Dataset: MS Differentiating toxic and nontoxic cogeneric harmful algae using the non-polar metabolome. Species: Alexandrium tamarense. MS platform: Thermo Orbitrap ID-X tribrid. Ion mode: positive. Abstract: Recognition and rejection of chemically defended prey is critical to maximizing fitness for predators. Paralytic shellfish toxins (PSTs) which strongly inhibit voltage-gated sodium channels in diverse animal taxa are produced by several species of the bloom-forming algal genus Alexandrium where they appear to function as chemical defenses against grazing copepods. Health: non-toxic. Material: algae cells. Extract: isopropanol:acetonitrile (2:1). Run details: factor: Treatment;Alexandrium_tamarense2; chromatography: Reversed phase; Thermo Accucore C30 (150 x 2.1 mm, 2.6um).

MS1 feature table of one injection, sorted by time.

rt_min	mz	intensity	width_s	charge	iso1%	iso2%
3.19	830.614	1.3e6	6	-	-	-
3.19	799.553	8.8e5	4	1	54	-
3.19	797.556	7.5e5	3	1	44	-
3.19	652.515	5.7e5	4	1	38	59
3.19	649.504	5.6e5	4	-	-	-
3.20	818.578	3.1e6	3	1	56	13
3.20	814.583	2.6e6	4	1	49	-
3.20	841.579	8.2e5	9	-	-	-
3.20	624.483	7.7e5	3	1	38	-
3.20	880.650	5.7e5	6	-	-	-
3.21	812.604	1.4e6	6	-	-	-
3.21	738.516	1.0e6	4	1	46	-
3.21	1563.059	5.9e5	2	-	-	-
3.22	728.567	3.1e6	5	1	44	-
3.22	954.615	1.2e6	4	-	-	-
3.22	611.467	1.1e6	5	1	43	-
3.22	770.557	8.0e5	7	-	-	-
3.22	1116.668	6.4e5	5	1	76	-
3.23	1021.592	1.6e6	3	1	46	-
3.24	856.558	1.6e6	3	1	44	-
3.24	1645.116	6.5e5	2	-	-	-
3.24	865.321	6.1e5	4	-	-	-
3.24	762.588	5.6e5	3	-	-	-
3.25	173.449	1.3e6	7	-	-	-
3.25	904.599	1.3e6	4	1	51	-
3.25	1044.668	6.8e5	4	-	-	-
3.25	879.978	5.9e5	3	-	-	-
3.26	788.604	2.1e6	4	-	-	-
3.26	838.619	9.5e5	5	1	72	-
3.26	1872.209	8.2e5	2	-	-	-
3.26	784.557	6.3e5	4	1	67	-
3.27	789.607	1.8e6	3	-	-	-
3.28	1644.168	2.8e6	3	1	103	54
3.28	810.529	8.7e5	5	1	75	-
3.28	710.497	7.1e5	2	-	-	-
3.28	1526.041	7.1e5	3	-	-	-
3.28	868.672	6.9e5	4	1	63	-
3.28	466.518	5.6e5	6	-	-	-
3.29	674.520	2.5e6	3	1	32	-
3.29	858.540	1.5e6	4	1	67	-
3.29	173.448	1.0e6	7	-	-	-
3.29	297.279	8.5e5	4	-	-	-
3.29	716.546	7.0e5	6	1	73	-
3.29	1544.137	4.2e6	4	1	114	59
3.29	612.462	1.7e6	4	1	43	-
3.29	368.389	1.3e6	4	-	-	-
3.29	653.441	8.7e5	4	-	-	-
3.29	747.560	7.3e5	5	-	-	-
3.29	1595.101	6.3e5	2	-	-	-
3.30	1425.006	2.8e6	3	1	97	62
3.30	868.594	5.9e5	5	1	51	-
3.30	1597.107	5.6e5	2	-	-	-
3.31	845.518	1.9e6	5	1	62	-
3.31	1400.983	1.2e6	4	1	108	81
3.31	862.542	6.5e5	5	-	-	-
3.32	740.546	3.2e6	4	1	57	-
3.32	607.436	2.9e6	3	1	41	12
3.32	746.557	1.6e6	4	-	-	-
3.32	465.514	1.5e6	5	-	-	-
3.32	808.524	1.4e6	3	1	51	-
3.32	754.562	1.3e6	3	1	58	-
3.32	333.242	1.3e6	3	-	-	-
3.32	620.510	1.1e6	4	1	25	-
3.32	600.462	7.5e5	3	-	-	-
3.33	716.567	3.7e6	3	1	48	-
3.33	698.499	2.4e6	5	1	63	14
3.33	804.599	1.2e6	4	1	55	22
3.33	645.392	8.9e5	2	-	-	-
3.33	590.429	8.4e5	3	-	-	-
3.34	736.513	2.4e6	4	1	58	11
3.34	740.531	1.9e6	4	1	49	15
3.34	640.515	1.8e6	5	1	34	-
3.34	816.599	1.7e6	4	1	56	-
3.34	1235.846	1.1e6	3	-	-	-
3.34	366.373	8.9e5	4	1	23	-
3.34	636.462	5.9e5	3	-	-	-
3.35	823.568	6.3e5	4	1	72	-
3.36	816.562	4.5e6	4	1	55	17
3.36	447.347	4.5e6	12	1	34	4
3.36	534.452	2.2e6	4	1	33	-
3.36	821.518	1.5e6	4	1	40	-
3.36	668.546	1.0e6	4	1	33	-
3.36	436.342	8.4e5	3	-	-	-
3.36	645.470	7.8e5	4	1	41	-
3.36	689.496	7.1e5	7	1	53	-
3.36	745.487	6.0e5	3	1	43	-
3.37	492.405	3.4e6	6	1	32	6
3.37	903.667	2.2e6	4	1	50	20
3.37	469.329	1.3e6	7	1	32	-
3.37	548.467	1.1e6	5	1	35	-
3.37	928.599	6.0e5	4	-	-	-
3.38	590.445	2.7e6	4	1	32	-
3.38	712.572	1.9e6	7	1	41	-
3.38	824.646	1.5e6	4	1	52	15
3.38	684.541	1.5e6	7	1	42	-
3.38	754.619	1.2e6	5	1	51	12
3.38	768.635	9.5e5	5	1	57	-
3.38	836.604	7.7e5	4	1	45	-
3.38	814.583	7.2e5	5	1	58	-
3.40	843.755	4.4e6	5	1	65	17
3.40	442.473	3.7e6	5	1	27	-
3.40	865.578	3.5e6	4	-	-	-
3.40	880.928	9.7e5	4	1	61	16
3.40	652.551	8.3e5	4	1	49	-
3.40	811.497	5.5e5	4	1	53	-
3.41	419.397	3.2e6	4	1	23	5
3.41	815.805	2.6e6	3	1	55	-
3.41	470.504	1.8e6	5	1	32	-
3.41	865.737	1.1e6	4	1	56	-
3.41	1212.213	9.1e5	3	1	90	37
3.41	624.520	7.2e5	8	1	33	-
3.41	589.483	6.9e5	8	1	47	-
3.41	703.491	6.4e5	5	1	50	-
3.41	419.352	5.6e5	4	-	-	-
3.41	887.561	5.6e5	3	1	38	-
3.42	798.588	3.2e6	13	-	-	-
3.42	441.453	2.2e6	4	1	26	-
3.42	859.539	1.9e6	4	1	58	16
3.42	629.475	8.0e5	6	1	40	-
3.43	616.461	2.3e6	4	1	43	-
3.43	787.693	9.8e5	6	1	60	-
3.43	726.567	7.4e5	6	1	56	-
3.43	652.551	6.4e5	3	1	63	-
3.43	863.599	6.0e5	6	1	58	-
3.44	748.572	1.2e6	5	1	46	-
3.44	576.483	9.8e5	3	1	27	-
3.44	762.565	8.1e5	3	1	36	27
3.44	698.536	8.0e5	8	1	45	-
3.45	1256.736	1.1e6	5	1	78	36
3.45	628.551	9.7e5	3	1	36	-
3.46	780.620	1.8e6	4	1	42	13
3.46	871.533	1.1e6	3	1	50	-
3.46	642.473	6.7e5	4	1	38	-
3.46	547.472	6.6e5	4	-	-	-
3.46	889.511	6.2e5	3	1	43	-
3.47	853.579	3.3e6	4	-	-	-
3.47	631.433	2.1e6	3	1	43	8
3.47	760.573	1.3e6	4	1	60	10
3.47	842.578	1.1e6	4	1	51	-
3.47	603.460	7.6e5	4	1	44	-
3.47	670.504	5.7e5	4	-	-	-
3.48	654.509	4.8e6	4	1	52	10
3.48	698.557	1.3e6	4	1	49	-
3.48	648.520	6.9e5	5	1	39	-
3.48	780.599	5.5e5	3	1	45	-
3.49	837.583	2.8e6	4	1	51	17
3.49	609.451	1.9e6	4	1	32	8
3.49	605.477	1.9e6	6	1	32	9
3.49	744.520	1.2e6	4	1	62	13
3.49	655.433	1.1e6	4	1	53	-
3.49	563.467	8.0e5	3	1	46	-
3.50	678.509	5.5e6	4	1	53	12
3.50	690.530	4.0e6	4	1	41	18
3.50	638.478	2.9e6	4	1	36	11
3.50	1551.014	2.1e6	4	1	99	60
3.50	581.478	1.8e6	4	1	35	-
3.50	787.523	1.6e6	5	1	33	-
3.50	812.556	1.6e6	4	1	38	8
3.50	718.562	1.3e6	6	1	45	-
3.50	1568.041	1.3e6	4	1	99	52
3.50	633.451	1.1e6	3	1	57	-
3.50	427.378	1.1e6	3	1	22	-
3.50	876.656	1.0e6	4	1	64	-
3.50	899.672	8.5e5	4	1	73	-
3.50	615.441	7.4e5	3	1	32	-
3.50	938.708	7.3e5	6	1	60	-
3.51	1585.067	2.8e6	4	1	110	63
3.51	598.504	2.3e6	4	1	44	22
3.51	572.467	2.0e6	3	1	38	-
3.51	1585.569	1.2e6	3	2	254	-
3.51	703.511	6.8e5	3	1	37	-
3.52	835.568	1.6e6	7	1	45	-
3.52	646.504	8.0e5	5	-	-	-
3.52	854.602	6.0e5	4	1	47	-
3.52	766.547	3.8e6	4	1	47	12
3.52	789.479	2.5e6	5	1	48	11
3.52	812.604	1.6e6	8	-	-	-
3.52	716.546	1.5e6	4	1	50	-
3.52	672.520	7.7e5	5	1	48	-
3.53	792.562	3.2e6	4	1	43	12
3.53	461.363	8.8e5	5	1	27	-
3.53	851.599	6.1e5	4	-	-	-
3.54	622.504	4.5e6	3	1	29	8
3.54	930.615	1.7e6	4	1	53	-
3.54	674.535	1.4e6	5	1	52	-
3.54	702.567	8.4e5	3	1	40	-
3.54	724.513	5.8e5	4	1	48	-
3.54	667.562	5.7e5	3	-	-	-
3.54	644.488	5.6e5	3	-	-	-
3.56	750.552	6.5e5	2	-	-	-
3.57	736.594	1.2e6	3	-	-	-
3.57	842.578	1.1e6	4	1	70	-
3.57	367.336	8.5e5	3	-	-	-
3.58	762.528	2.0e6	4	1	55	-
3.58	1099.639	1.1e6	4	-	-	-
3.58	770.593	9.2e5	6	-	-	-
3.58	872.624	7.6e5	3	1	72	-
3.58	808.049	7.1e5	6	-	-	-
3.59	1675.240	9.9e5	2	-	-	-
3.59	686.557	7.3e5	3	-	-	-
3.60	173.448	1.6e6	8	-	-	-
3.60	614.478	1.2e6	4	-	-	-
3.60	821.270	8.6e5	6	-	-	-
3.61	956.631	1.3e6	4	1	60	-
3.61	1100.642	7.6e5	6	-	-	-
3.62	173.449	1.4e6	4	-	-	-
3.62	849.583	1.2e6	7	-	-	-
3.62	335.258	7.6e5	3	-	-	-
3.63	654.509	1.6e6	4	-	-	-
3.63	700.551	1.3e6	9	1	58	-
3.63	609.451	1.2e6	4	-	-	-
3.63	576.464	7.3e5	8	-	-	-
3.63	655.493	7.1e5	4	-	-	-
3.63	602.478	5.7e5	4	-	-	-
3.63	751.532	5.6e5	4	-	-	-
3.63	747.502	2.4e6	4	1	46	-
3.63	531.408	1.8e6	3	1	30	-
3.63	889.576	1.7e6	7	1	47	-
3.63	631.433	1.5e6	5	1	55	-
3.63	758.614	9.7e5	4	-	-	-
3.64	604.461	2.1e6	4	-	-	-
3.64	770.578	7.3e5	2	-	-	-
3.64	775.553	7.3e5	3	-	-	-
3.64	886.571	7.0e5	5	-	-	-
3.64	939.512	5.8e5	3	-	-	-
3.65	748.549	2.6e6	4	1	41	32
3.65	1495.084	1.1e6	4	1	93	-
3.66	592.461	3.7e6	4	1	37	-
3.66	698.499	1.6e6	4	1	46	-
3.66	768.578	1.0e6	4	-	-	-
3.66	702.567	7.8e5	9	-	-	-
3.66	726.567	7.7e5	4	1	52	-
3.66	726.531	7.2e5	4	1	65	-
3.67	564.429	4.1e6	4	1	39	7
3.67	966.682	3.0e6	4	1	82	30
3.67	635.467	1.5e6	4	1	44	-
3.67	569.385	9.3e5	4	1	57	-
3.67	1291.909	9.2e5	3	1	88	34
3.67	698.536	7.2e5	6	-	-	-
3.67	333.242	6.8e5	3	-	-	-
3.68	634.508	1.1e6	4	1	35	-
3.68	644.525	6.2e5	3	-	-	-
3.69	786.624	1.2e6	4	1	48	-
3.69	616.494	9.7e5	4	1	39	-
3.69	940.687	8.9e5	9	1	93	29
3.69	686.572	8.7e5	4	1	61	-
3.69	692.525	7.6e5	4	1	65	-
3.69	416.373	5.6e5	9	-	-	-
3.69	411.431	5.6e5	4	1	44	-
3.70	391.284	1.6e6	10	1	25	-
3.70	1315.909	1.4e6	4	1	70	36
3.70	692.567	1.2e6	4	1	36	-
3.70	956.631	1.2e6	4	1	58	28
3.70	674.536	1.1e6	9	-	-	-
3.70	669.449	9.1e5	4	1	60	-
3.70	630.477	5.8e5	6	-	-	-
3.70	740.604	5.7e5	4	1	39	49
3.70	631.491	5.6e5	6	1	41	-
3.71	703.505	1.6e6	4	1	53	23
3.71	659.467	1.3e6	4	1	46	11
3.71	478.389	9.8e5	8	1	27	-
3.71	916.630	8.5e5	3	1	60	-
3.71	914.620	7.2e5	7	1	86	-
3.71	818.578	6.2e5	4	1	68	22
3.71	944.661	5.5e5	3	1	67	-
3.72	858.645	2.5e6	9	1	51	15
3.72	1339.909	1.3e6	3	1	120	53
3.72	697.423	1.1e6	4	1	48	15
3.72	679.491	9.5e5	8	1	49	-
3.72	688.491	6.1e5	4	1	51	-
3.72	774.531	5.6e5	3	1	38	21
3.73	924.692	2.5e6	7	1	55	24
3.74	1149.654	1.4e6	4	1	75	31
3.74	821.589	1.4e6	4	-	-	-
3.74	812.544	1.2e6	6	1	55	14
3.74	771.502	8.9e5	4	1	53	15
3.74	767.550	7.1e5	4	-	-	-
3.75	797.518	7.0e5	4	1	55	13
3.75	1049.623	6.8e5	4	1	59	17
3.76	717.526	2.3e6	4	1	45	9
3.76	838.619	1.2e6	4	1	65	-
3.76	436.342	8.2e5	9	-	-	-
3.77	798.588	4.2e6	8	1	55	-
3.77	1044.668	3.4e6	4	1	58	18
3.77	766.547	1.6e6	5	-	-	-
3.77	792.563	1.5e6	6	1	49	12
3.77	636.520	8.4e5	3	-	-	-
3.77	922.677	7.2e5	4	1	73	-
3.78	656.525	5.4e6	3	1	43	10
3.78	1243.909	2.1e6	2	1	90	36
3.78	937.586	1.0e6	3	1	46	-
3.78	712.572	9.1e5	3	1	43	-
3.78	902.614	6.4e5	3	1	68	-
3.79	932.631	5.3e6	4	1	65	21
3.79	611.467	2.8e6	3	1	42	-
3.79	593.456	1.2e6	3	1	43	-
3.79	842.650	1.0e6	4	-	-	-
3.79	834.564	7.5e5	3	1	66	30
3.79	1075.638	5.8e5	2	-	-	-
3.80	881.610	2.3e6	4	-	-	-
3.80	1433.045	1.4e6	2	-	-	-
3.81	811.594	3.9e6	8	-	-	-
3.81	576.462	3.2e6	6	1	31	-
3.83	807.083	1.8e6	5	-	-	-
3.83	794.202	1.6e6	5	-	-	-
3.83	687.534	7.8e5	4	-	-	-
3.83	795.191	7.7e5	7	-	-	-
3.84	1622.181	2.1e6	5	1	84	73
3.85	173.449	2.3e6	6	-	-	-
3.85	738.528	3.4e6	6	1	62	-
3.85	1612.193	1.1e6	5	-	-	-
3.85	549.488	1.0e6	4	-	-	-
3.85	603.482	6.4e5	6	-	-	-
3.86	1609.185	2.8e6	6	1	125	-
3.86	173.448	2.6e6	4	-	-	-
3.86	798.589	1.9e6	4	-	-	-
3.86	1500.168	1.8e6	3	1	106	41
3.86	1611.691	1.1e6	3	-	-	-
3.86	808.098	9.4e5	5	-	-	-
3.86	1851.136	7.3e5	7	-	-	-
3.86	200.276	7.1e5	6	-	-	-
3.87	1481.069	1.9e6	4	1	112	-
3.88	764.540	1.4e6	5	-	-	-
3.89	643.471	1.7e6	2	1	51	-
3.89	602.478	1.4e6	6	-	-	-
3.90	661.483	3.9e6	4	1	40	12
3.90	744.599	2.2e6	4	-	-	-
3.90	333.242	1.9e6	4	-	-	-
3.90	1483.061	1.8e6	3	1	119	57
3.90	824.592	1.7e6	4	-	-	-
3.90	812.597	1.3e6	8	-	-	-
3.90	726.531	9.3e5	6	-	-	-
3.90	728.567	8.5e5	3	-	-	-
3.90	929.639	7.8e5	2	-	-	-
3.91	385.274	6.2e5	3	-	-	-
3.92	690.509	3.7e6	4	1	49	15
3.92	573.488	1.8e6	4	1	39	-
3.92	768.578	1.8e6	4	1	51	-
3.92	1343.940	1.3e6	3	1	105	54
3.93	726.588	1.2e6	5	1	49	-
3.93	699.439	9.4e5	3	-	-	-
3.93	705.520	8.8e5	4	1	52	-
3.93	852.677	8.2e5	3	-	-	-
3.93	745.502	6.0e5	4	-	-	-
3.93	773.518	6.0e5	5	1	50	-
3.94	768.562	3.0e6	6	1	51	-
3.94	588.499	2.6e6	4	1	38	-
3.94	765.541	9.3e5	6	-	-	-
3.94	925.696	7.2e5	6	-	-	-
3.94	570.488	6.8e5	4	-	-	-
3.95	635.503	8.7e5	3	-	-	-
3.95	858.646	7.6e5	5	1	62	-
3.96	383.331	1.0e6	3	1	35	-
3.97	982.646	3.8e6	4	1	59	20
3.97	862.604	1.0e6	4	1	54	12
3.97	488.431	7.0e5	4	1	23	-
3.97	644.546	6.6e5	7	-	-	-
3.97	839.528	2.8e6	4	1	46	15
3.97	644.492	2.2e6	6	1	38	-
3.97	516.462	1.1e6	4	1	25	-
3.97	816.635	9.6e5	4	1	59	13
3.97	471.404	7.1e5	4	1	32	-
3.97	747.555	5.8e5	4	1	41	-
3.98	904.630	8.2e5	4	1	64	-
3.98	974.708	5.8e5	4	1	79	24
3.98	932.661	5.7e5	4	1	60	-
3.99	752.567	4.9e6	5	1	58	13
3.99	728.604	8.9e5	6	-	-	-
3.99	774.549	7.5e5	4	1	39	-
3.99	624.520	7.2e5	5	1	44	-
3.99	799.534	7.0e5	4	1	62	-
4.00	470.504	3.8e6	5	1	36	6
4.00	794.578	3.5e6	4	1	57	10
4.00	469.484	1.7e6	4	1	27	-
4.00	447.428	1.7e6	4	1	36	8
4.00	936.991	1.6e6	3	1	56	14
4.00	522.597	5.8e5	4	1	45	-
4.01	682.541	2.0e6	6	1	50	9
4.01	498.536	1.5e6	5	1	27	-
4.01	882.615	1.4e6	4	1	53	20
4.01	1007.873	1.2e6	4	1	74	27
4.01	1061.922	1.1e6	4	1	76	36
4.01	1365.966	1.0e6	4	1	84	46
4.01	919.558	6.1e5	6	1	60	21
4.02	659.465	3.3e6	4	1	43	10
4.02	941.527	2.4e6	4	1	64	20
4.02	815.724	1.4e6	5	1	60	18
4.02	985.891	1.3e6	4	1	86	37
4.02	632.492	1.0e6	4	1	37	-
4.02	649.519	7.9e5	4	1	59	-
4.02	1035.906	6.4e5	3	1	59	-
4.03	561.451	1.9e6	4	1	34	-
4.03	860.588	1.5e6	4	1	65	14
4.03	822.586	1.4e6	5	1	66	-
4.03	637.483	7.3e5	5	1	52	-
4.03	285.242	5.8e5	4	-	-	-
4.04	744.562	2.8e6	4	1	40	-
4.04	633.449	2.4e6	4	1	46	12
4.04	633.507	1.4e6	4	1	41	-
4.04	1143.878	1.3e6	3	1	79	35
